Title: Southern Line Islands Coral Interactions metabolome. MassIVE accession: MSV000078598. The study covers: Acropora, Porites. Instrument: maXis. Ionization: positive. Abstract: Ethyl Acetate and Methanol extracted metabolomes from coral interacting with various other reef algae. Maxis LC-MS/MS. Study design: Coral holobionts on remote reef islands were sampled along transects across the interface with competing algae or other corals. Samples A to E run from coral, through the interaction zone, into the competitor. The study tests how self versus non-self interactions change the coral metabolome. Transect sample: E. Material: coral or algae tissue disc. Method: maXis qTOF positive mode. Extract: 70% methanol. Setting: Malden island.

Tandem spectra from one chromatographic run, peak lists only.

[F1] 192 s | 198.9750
92.883 18
107.004 22
115.065 19
116.938 22
116.985 33
122.963 19
123.091 27
125.008 24
126.964 24
128.943 20
128.963 23
129.029 21
135.968 21
138.964 42
139.026 23
139.966 22
139.987 18
141.968 19
156.113 23
156.974 100
158.981 24
166.975 17
171.999 19
174.988 30
175.033 26
176.991 21
178.989 25
191.093 17

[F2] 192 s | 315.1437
153.013 42
167.119 31
175.101 26
180.962 37
182.955 33
211.125 23
220.919 27
237.098 24
239.119 26
241.012 27
242.947 26
251.027 37
259.935 26
264.094 31
265.104 100
269.135 33
272.917 25
273.164 26
276.933 30
277.908 35
277.938 24
284.967 28
294.947 38
295.197 31
295.943 29
297.284 29
303.216 27
315.146 31

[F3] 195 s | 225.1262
93.914 18
96.978 29
97.975 29
98.970 38
100.948 39
101.959 26
109.952 38
120.964 100
122.955 27
122.974 39
126.973 30
134.956 32
138.941 36
138.977 43
141.970 31
147.069 26
148.972 26
149.011 36
149.082 36
156.987 33
160.047 21
166.967 36
167.982 36
175.000 41
175.995 29
179.072 42
184.984 98
188.980 14

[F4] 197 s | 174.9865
100.958 23
103.065 23
107.002 23
107.068 28
111.956 19
114.952 20
115.976 27
116.941 40
120.960 35
122.959 16
127.013 24
131.099 23
132.074 24
134.954 22
135.009 25
138.961 66
139.964 32
140.964 20
140.995 27
148.953 18
156.972 100
156.976 35
157.974 17
158.132 17
158.979 21
166.972 18
169.093 19
174.985 44

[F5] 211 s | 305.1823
127.896 20
145.115 21
154.974 18
157.120 16
166.102 19
184.955 21
187.119 15
197.091 19
201.124 18
203.156 19
214.957 21
216.902 19
221.032 16
224.060 16
226.909 16
231.940 20
234.079 21
235.953 17
247.148 19
248.191 16
257.211 21
258.944 14
263.942 15
267.140 16
267.202 19
289.927 19
294.145 15
305.181 100

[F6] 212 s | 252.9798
115.974 25
119.103 56
125.849 46
127.980 28
131.120 51
134.953 49
147.971 35
151.133 43
154.976 35
155.016 45
157.982 45
158.979 44
160.920 39
167.941 27
168.990 33
179.941 44
180.928 43
186.955 56
190.087 44
195.953 25
198.945 49
199.946 34
205.041 32
212.989 45
216.955 100
234.973 71
235.972 39
252.980 32

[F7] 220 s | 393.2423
149.036 28
190.019 10
195.101 8
201.135 10
205.147 9
206.166 8
214.004 6
223.105 7
227.089 6
250.992 9
256.860 4
262.089 7
265.870 8
270.210 5
292.914 8
298.118 8
306.883 6
330.411 8
338.928 10
363.017 7
393.240 100

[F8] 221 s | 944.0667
188.190 35
205.061 65
250.933 11
469.159 85
501.302 100
555.663 13
640.427 74
704.500 87
752.599 80
755.726 87
766.401 37
778.766 85
780.166 67
797.052 37
815.721 63
822.865 70
823.802 72
880.823 61
890.686 48

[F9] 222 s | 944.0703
139.026 30
195.098 23
713.813 23
714.345 57
769.351 35
769.948 31
784.269 5
794.867 44
828.659 26
868.713 26
873.107 6
944.077 100

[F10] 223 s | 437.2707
102.059 9
173.147 12
180.152 7
183.135 5
185.109 10
186.129 7
187.040 8
235.119 7
284.856 8
288.871 8
289.189 6
292.890 11
297.685 13
300.898 5
315.178 8
323.179 6
332.920 9
337.004 7
343.196 7
347.691 8
349.880 6
369.991 13
377.216 6
388.914 9
389.370 7
394.014 9
421.232 8
437.270 100

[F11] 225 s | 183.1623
98.875 46
98.968 34
98.990 36
101.960 92
105.965 35
107.057 36
117.083 14
120.943 49
120.961 36
121.007 39
124.982 40
130.960 32
133.988 65
144.976 58
145.180 8
156.982 100
158.896 43

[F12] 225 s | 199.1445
116.945 25
116.984 34
120.962 53
121.094 8
122.955 22
132.970 21
138.974 100
140.966 28
140.976 20
150.966 26
155.031 28
156.973 57
156.988 30
157.977 25
158.982 61
168.935 32
169.985 19
174.989 30
186.950 27
192.992 31
194.995 37

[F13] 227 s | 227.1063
93.073 32
101.956 100
114.969 39
117.982 27
120.965 22
124.982 27
126.975 22
132.958 24
138.988 24
146.095 29
156.987 70
166.977 18
167.967 24
178.927 33
183.105 30
184.978 24
185.950 27
196.946 25
212.940 20
218.135 23
222.900 21
224.889 14

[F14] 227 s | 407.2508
95.092 44
153.116 51
155.056 56
163.162 86
165.981 61
167.116 82
175.133 82
241.154 60
247.044 74
254.187 65
297.263 65
319.949 58
326.998 77
335.168 88
336.989 61
340.840 65
341.097 61
341.277 33
349.222 46
361.298 49
365.110 39
368.908 100
373.290 79
375.235 56
400.879 79
405.246 56

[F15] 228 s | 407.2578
158.921 31
173.142 43
175.133 24
183.097 49
206.020 30
206.257 48
212.855 33
215.138 32
240.991 37
271.209 27
279.024 47
285.202 37
293.149 31
317.181 27
327.902 42
339.089 29
339.232 28
339.852 28
341.255 23
344.902 40
348.393 34
349.188 34
352.947 49
358.812 33
368.927 31
390.883 33
405.250 34
407.254 100

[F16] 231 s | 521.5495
133.098 76
135.016 85
161.134 74
185.069 78
204.076 78
247.179 78
268.094 59
281.076 61
281.116 61
320.141 87
342.691 67
342.986 91
343.827 96
347.045 57
349.210 63
372.437 89
381.651 65
382.885 61
384.214 78
387.910 89
398.877 56
411.380 67
412.410 72
418.870 59
438.106 65
457.029 70
459.300 100
475.141 81

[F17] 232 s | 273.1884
118.076 25
123.089 32
124.094 13
126.975 36
129.047 33
147.954 31
156.962 25
158.017 36
159.032 23
164.985 26
168.106 37
174.047 30
189.073 25
198.943 32
198.965 57
200.873 11
201.212 20
212.937 41
216.957 77
230.086 19
231.080 27
234.975 100
239.910 33
269.998 30

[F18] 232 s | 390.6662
149.034 100
152.971 25
184.082 23
199.116 25
220.044 24
226.124 21
230.887 28
237.898 28
258.157 31
263.933 29
271.954 30
276.893 24
278.044 25
281.089 27
282.911 23
286.976 21
288.911 32
314.896 30
316.855 23
318.896 21
319.200 24
319.942 19
354.909 29
359.167 23
359.895 23
360.137 22
379.136 27
388.298 21

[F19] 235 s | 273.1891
103.974 31
106.977 25
108.046 40
122.069 25
142.131 32
156.958 22
158.941 22
165.074 25
173.947 33
175.937 26
179.104 21
185.131 21
186.077 20
186.148 22
194.923 23
198.945 100
203.926 20
218.123 29
223.959 24
233.936 36
234.064 22
234.972 25
235.968 24
239.932 28
243.146 22
244.081 29
245.935 33
273.193 43

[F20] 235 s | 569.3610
192.013 13
245.124 14
261.117 10
355.900 14
369.279 11
373.798 12
376.651 17
381.107 21
393.058 10
396.765 21
400.130 22
407.232 20
416.901 7
433.904 15
445.360 22
446.949 19
452.428 16
456.336 14
460.294 12
462.937 17
470.795 16
472.853 10
481.741 27
489.676 23
490.888 15
500.972 12
548.857 13
569.361 100

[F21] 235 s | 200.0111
105.059 24
105.081 28
111.019 33
114.952 28
116.943 36
120.961 100
121.073 31
122.957 30
134.956 47
138.972 63
139.959 29
140.969 45
140.987 33
141.035 33
150.971 38
154.996 27
156.976 83
157.977 29
158.978 59
158.999 37
160.897 9
171.043 30
174.986 45
175.982 25
176.982 10
177.069 6

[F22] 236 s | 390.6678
98.976 43
149.036 100
163.015 38
172.159 34
206.149 33
218.909 38
239.069 34
256.889 35
262.267 31
263.958 36
264.110 31
264.891 39
277.165 30
277.228 30
281.059 38
287.081 49
294.258 48
295.697 31
323.004 34
326.170 40
340.407 39
342.150 31
343.115 39
359.892 41
360.409 48
366.915 37
383.134 31
388.267 44

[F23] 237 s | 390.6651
120.085 49
122.067 57
124.085 40
130.085 42
149.035 100
150.036 48
152.039 48
193.110 37
243.870 49
258.157 48
261.146 36
261.925 50
276.956 47
287.941 40
308.846 50
312.069 50
323.935 41
343.177 46
343.266 36
343.296 48
344.222 37
347.231 37
350.897 41
351.226 54
360.897 51
362.703 50
368.893 69
372.933 42

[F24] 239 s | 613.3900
130.057 24
183.178 25
213.184 24
285.185 24
286.201 17
312.175 21
322.096 19
325.182 20
348.214 25
359.205 21
392.830 16
421.829 13
435.029 21
439.244 16
444.844 20
452.030 26
485.295 19
487.398 16
504.462 21
511.326 21
513.809 20
531.812 21
534.018 27
539.223 20
550.331 20
564.788 17
565.062 21
613.388 100

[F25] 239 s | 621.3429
107.984 34
203.108 21
222.092 27
247.157 27
255.178 24
259.168 32
260.176 23
302.173 21
304.170 29
318.196 25
319.195 27
339.243 27
376.242 22
394.860 24
415.914 23
426.231 29
432.852 21
452.902 32
500.279 23
501.275 24
535.620 30
542.515 24
553.886 28
603.337 24
603.411 22
604.326 27
619.476 24
621.343 100

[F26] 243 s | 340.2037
95.055 69
107.088 78
109.112 83
113.069 70
124.087 72
140.077 81
145.091 78
161.001 65
167.116 80
185.127 63
194.926 54
202.110 67
219.165 59
224.925 100
243.090 57
244.868 74
250.936 61
251.968 59
255.099 63
258.096 89
263.154 76
271.901 85
280.925 69
290.012 91
292.943 83
296.954 57
318.924 78
320.925 87

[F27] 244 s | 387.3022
96.092 7
116.984 13
127.903 27
134.951 17
142.946 25
178.134 45
205.148 100
213.120 14
223.152 25
223.179 15
235.843 6
235.980 19
251.144 23
277.244 14
310.904 19
319.970 6
328.912 22
330.911 18
342.212 14
346.923 11

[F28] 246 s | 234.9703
100.942 35
104.963 38
106.075 35
109.077 34
119.967 40
122.977 38
132.958 37
134.914 40
136.945 18
150.976 34
159.077 40
160.915 23
161.107 24
167.930 34
174.975 32
181.061 30
189.953 17
194.931 47
198.948 34
206.952 28
216.955 100
217.043 13
223.048 46

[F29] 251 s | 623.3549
184.111 38
206.157 35
229.136 39
246.146 41
258.163 45
259.149 36
283.172 34
318.182 30
319.202 38
325.211 36
353.864 48
359.284 37
386.926 44
392.202 35
395.881 36
406.867 37
426.225 37
436.263 36
482.278 35
490.866 44
500.280 32
501.280 30
502.283 30
570.307 34
593.366 38
621.336 100
621.414 30
623.359 97

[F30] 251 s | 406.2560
111.124 32
120.093 35
156.121 31
167.109 34
221.988 37
222.098 35
230.122 38
239.076 33
241.956 45
266.194 32
288.739 32
294.859 31
314.899 35
321.760 38
325.207 31
332.190 47
341.152 32
341.895 37
342.923 34
346.374 36
347.305 36
350.152 31
351.248 45
359.854 33
359.937 41
360.182 35
404.321 32
406.261 100
